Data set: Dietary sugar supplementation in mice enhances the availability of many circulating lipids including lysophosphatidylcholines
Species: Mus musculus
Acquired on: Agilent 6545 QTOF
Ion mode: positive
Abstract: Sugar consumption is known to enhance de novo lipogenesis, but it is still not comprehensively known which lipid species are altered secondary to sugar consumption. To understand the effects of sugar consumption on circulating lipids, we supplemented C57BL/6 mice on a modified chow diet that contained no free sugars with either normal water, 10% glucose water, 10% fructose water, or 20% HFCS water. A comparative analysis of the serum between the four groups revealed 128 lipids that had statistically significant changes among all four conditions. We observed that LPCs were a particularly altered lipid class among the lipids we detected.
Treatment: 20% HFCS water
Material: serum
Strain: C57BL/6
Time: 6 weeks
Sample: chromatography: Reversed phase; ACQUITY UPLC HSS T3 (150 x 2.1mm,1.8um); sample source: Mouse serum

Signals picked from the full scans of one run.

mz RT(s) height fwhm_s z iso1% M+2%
428.3 92 1.4e3 4 1 34 -
472.3 92 1.3e3 5 1 36 -
527.3 92 1.2e3 5 - - -
153.1 92 1.1e3 4 - - -
549.3 92 9.0e2 5 - - -
560.4 92 9.0e2 4 1 32 -
193.1 92 7.2e2 5 - - -
549.8 92 6.3e2 4 - - -
250.2 92 5.7e2 4 - - -
571.4 92 5.7e2 8 - - -
328.2 92 5.2e2 4 - - -
186.2 92 5.1e2 3 - - -
229.2 92 4.5e2 2 - - -
180.1 92 4.1e2 9 - - -
246.2 92 3.9e2 4 - - -
372.3 92 3.9e2 6 - - -
571.9 92 3.9e2 3 - - -
414.3 92 3.7e2 7 - - -
505.3 93 1.5e3 4 1 32 -
351.6 93 1.3e3 4 - - -
1051.7 93 1.2e3 3 1 49 -
505.8 93 7.9e2 5 - - -
170.1 93 6.9e2 6 - - -
177.1 93 6.4e2 4 - - -
948.6 93 5.4e2 5 1 63 -
604.4 93 5.1e2 6 - - -
567.4 93 5.1e2 2 - - -
334.7 93 5.1e2 6 - - -
400.3 93 4.9e2 5 - - -
430.3 93 4.7e2 6 - - -
384.2 93 4.7e2 3 - - -
188.2 93 4.6e2 6 - - -
504.3 93 4.4e2 3 - - -
517.3 93 4.4e2 5 - - -
992.6 93 4.0e2 3 - - -
340.2 93 4.0e2 4 - - -
258.1 93 3.3e2 15 - - -
569.4 93 3.3e2 2 - - -
351.2 93 1.8e3 4 - - -
461.3 93 1.7e3 5 - - -
